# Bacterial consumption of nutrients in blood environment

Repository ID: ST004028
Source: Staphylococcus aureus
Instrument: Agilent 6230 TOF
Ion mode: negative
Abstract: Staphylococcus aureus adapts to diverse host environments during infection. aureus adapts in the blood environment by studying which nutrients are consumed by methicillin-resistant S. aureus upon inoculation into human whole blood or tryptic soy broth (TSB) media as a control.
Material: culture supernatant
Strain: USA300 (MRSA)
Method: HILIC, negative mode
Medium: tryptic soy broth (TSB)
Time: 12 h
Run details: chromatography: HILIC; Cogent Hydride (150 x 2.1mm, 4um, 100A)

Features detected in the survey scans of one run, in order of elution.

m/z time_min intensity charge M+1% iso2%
280.105 4.54 6.5e3 - - -
697.342 4.54 6.3e3 - - -
300.037 4.54 6.3e3 - - -
684.322 4.54 6.0e3 - - -
910.252 4.55 3.4e4 1 43 19
932.234 4.55 2.2e4 1 43 -
348.166 4.55 1.9e4 - - -
642.300 4.55 1.2e4 - - -
439.185 4.55 1.1e4 - - -
307.089 4.55 9.4e3 - - -
543.255 4.55 7.9e3 - - -
765.367 4.55 6.6e3 - - -
482.233 4.55 6.5e3 - - -
737.438 4.55 5.6e3 - - -
426.178 4.57 2.4e4 - - -
601.249 4.57 2.1e4 - - -
287.128 4.57 1.9e4 - - -
781.400 4.57 1.8e4 1 49 -
443.631 4.57 1.5e4 - - -
713.216 4.57 1.4e4 1 39 -
480.233 4.57 1.2e4 - - -
732.386 4.57 8.1e3 - - -
468.206 4.57 7.4e3 - - -
454.621 4.57 7.1e3 - - -
537.219 4.57 5.6e3 - - -
766.371 4.57 5.5e3 - - -
548.284 4.57 5.5e3 - - -
691.238 4.59 3.0e4 1 36 -
381.181 4.59 2.0e4 - - -
954.216 4.59 1.3e4 - - -
459.238 4.59 1.1e4 - - -
753.238 4.59 1.1e4 - - -
494.230 4.59 9.4e3 - - -
272.071 4.59 9.2e3 - - -
474.202 4.59 8.5e3 - - -
299.092 4.59 8.2e3 - - -
798.407 4.59 7.9e3 - - -
503.251 4.59 7.6e3 - - -
682.253 4.59 6.2e3 - - -
236.091 4.59 6.2e3 - - -
431.186 4.59 5.9e3 - - -
547.259 4.59 5.6e3 - - -
758.249 4.60 1.7e4 1 36 -
775.217 4.60 7.6e3 - - -
252.116 4.60 6.5e3 - - -
504.188 4.60 5.6e3 - - -
266.113 4.62 2.0e4 - - -
130.086 4.62 9.0e3 - - -
307.096 4.62 8.9e3 - - -
424.165 4.62 6.5e3 - - -
597.275 4.62 6.4e3 - - -
176.091 4.62 6.2e3 - - -
549.260 4.62 5.6e3 - - -
412.171 4.64 4.4e4 - - -
304.079 4.64 1.4e4 - - -
486.238 4.64 7.7e3 - - -
509.236 4.64 7.7e3 - - -
514.267 4.64 7.0e3 - - -
549.246 4.64 5.9e3 - - -
146.922 4.64 5.1e3 - - -
197.965 4.65 7.9e3 - - -
171.063 4.65 6.0e3 - - -
442.184 4.67 2.1e4 - - -
404.203 4.67 1.4e4 - - -
405.205 4.67 1.2e4 - - -
399.213 4.67 9.9e3 - - -
319.122 4.67 9.7e3 - - -
427.271 4.67 9.4e3 - - -
434.156 4.67 9.0e3 - - -
316.043 4.67 5.3e3 - - -
132.922 4.69 4.0e4 - - -
311.100 4.69 2.7e4 - - -
186.017 4.69 2.7e4 - - -
275.122 4.69 2.1e4 - - -
381.187 4.69 2.0e4 - - -
386.149 4.69 1.9e4 - - -
505.207 4.69 1.5e4 - - -
490.184 4.69 1.4e4 - - -
413.170 4.69 1.3e4 - - -
258.020 4.69 8.4e3 - - -
202.069 4.69 8.1e3 - - -
397.161 4.69 7.9e3 - - -
292.128 4.69 7.8e3 - - -
258.066 4.69 7.7e3 - - -
398.164 4.70 2.0e4 - - -
725.141 4.70 1.7e4 - - -
524.245 4.70 1.2e4 - - -
413.235 4.70 1.1e4 - - -
188.016 4.70 8.3e3 - - -
150.041 4.70 7.6e3 - - -
1065.924 4.70 6.5e3 - - -
182.033 4.70 5.5e3 - - -
1037.990 4.70 5.5e3 - - -
703.158 4.72 4.4e4 1 30 -
229.121 4.72 4.1e4 - - -
119.035 4.72 3.3e4 - - -
365.166 4.72 2.6e4 - - -
348.166 4.72 1.7e4 - - -
335.088 4.72 1.0e4 - - -
247.968 4.72 6.9e3 - - -
845.271 4.72 6.5e3 - - -
517.228 4.72 5.4e3 - - -
93.007 4.74 4.2e4 - - -
422.204 4.74 1.4e4 - - -
456.211 4.74 1.1e4 - - -
240.094 4.74 6.8e3 - - -
133.923 4.74 5.8e3 - - -
340.165 4.74 5.4e3 - - -
438.208 4.74 5.2e3 - - -
389.123 4.75 3.8e4 - - -
472.211 4.75 1.8e4 - - -
316.143 4.75 1.5e4 - - -
466.144 4.75 1.3e4 - - -
360.169 4.77 1.5e4 - - -
384.145 4.77 1.3e4 - - -
513.227 4.77 1.2e4 - - -
694.273 4.77 7.9e3 - - -
299.074 4.77 7.5e3 - - -
468.135 4.77 7.0e3 - - -
385.138 4.77 5.9e3 - - -
285.000 4.79 9.6e3 - - -
452.223 4.79 7.9e3 - - -
609.285 4.79 6.5e3 - - -
390.183 4.80 3.6e4 - - -
808.304 4.80 1.7e4 - - -
585.285 4.80 1.6e4 - - -
422.196 4.80 1.3e4 - - -
291.113 4.80 9.0e3 - - -
249.087 4.82 4.2e4 - - -
586.267 4.82 3.8e4 - - -
430.171 4.82 3.1e4 - - -
261.041 4.82 2.6e4 - - -
487.114 4.82 2.4e4 - - -
607.218 4.82 2.2e4 - - -
342.122 4.82 1.8e4 - - -
329.029 4.82 1.7e4 - - -
752.405 4.82 1.5e4 - - -
652.323 4.82 7.4e3 - - -
327.124 4.84 3.9e4 - - -
505.228 4.84 2.3e4 - - -
219.077 4.84 2.1e4 - - -
294.117 4.84 1.9e4 - - -
272.122 4.85 2.5e4 - - -
255.056 4.85 2.2e4 - - -
417.201 4.85 2.1e4 - - -
275.117 4.85 1.2e4 - - -
606.296 4.85 1.2e4 - - -
220.071 4.85 9.7e3 - - -
561.289 4.85 8.6e3 - - -
756.469 4.85 8.4e3 - - -
498.220 4.85 7.0e3 - - -
686.382 4.85 7.0e3 - - -
712.457 4.87 4.7e4 1 42 -
465.243 4.87 4.6e4 1 26 -
444.195 4.87 4.6e4 - - -
315.116 4.87 4.4e4 - - -
523.239 4.87 4.3e4 - - -
257.068 4.87 3.9e4 - - -
415.208 4.87 3.4e4 - - -
410.242 4.87 3.3e4 - - -
479.253 4.87 3.3e4 - - -
475.238 4.87 3.3e4 - - -
627.400 4.87 3.2e4 1 39 -
275.071 4.87 3.1e4 - - -
311.048 4.87 3.0e4 - - -
221.091 4.87 2.9e4 - - -
467.227 4.87 2.7e4 - - -
399.222 4.87 2.7e4 - - -
427.181 4.87 2.7e4 - - -
403.216 4.87 2.7e4 - - -
202.112 4.87 2.6e4 - - -
501.240 4.87 2.5e4 - - -
386.142 4.87 2.5e4 - - -
477.259 4.87 2.5e4 - - -
458.194 4.87 2.3e4 - - -
395.166 4.87 2.2e4 - - -
339.167 4.87 2.2e4 - - -
560.311 4.87 2.2e4 - - -
481.233 4.87 2.1e4 - - -
483.221 4.87 2.1e4 - - -
524.339 4.87 2.0e4 - - -
699.343 4.87 1.9e4 - - -
232.059 4.87 1.7e4 - - -
180.972 4.87 1.7e4 - - -
413.203 4.87 1.6e4 - - -
466.137 4.87 1.5e4 - - -
645.363 4.87 1.5e4 - - -
520.267 4.87 1.5e4 - - -
288.178 4.87 1.3e4 - - -
597.287 4.87 1.3e4 - - -
638.327 4.87 1.3e4 - - -
436.219 4.87 1.3e4 - - -
608.284 4.87 1.1e4 - - -
538.350 4.87 1.1e4 - - -
618.325 4.87 1.1e4 - - -
609.298 4.87 1.0e4 - - -
543.252 4.87 1.0e4 - - -
726.461 4.87 8.1e3 - - -
663.365 4.87 8.0e3 - - -
342.238 4.89 4.5e4 1 24 -
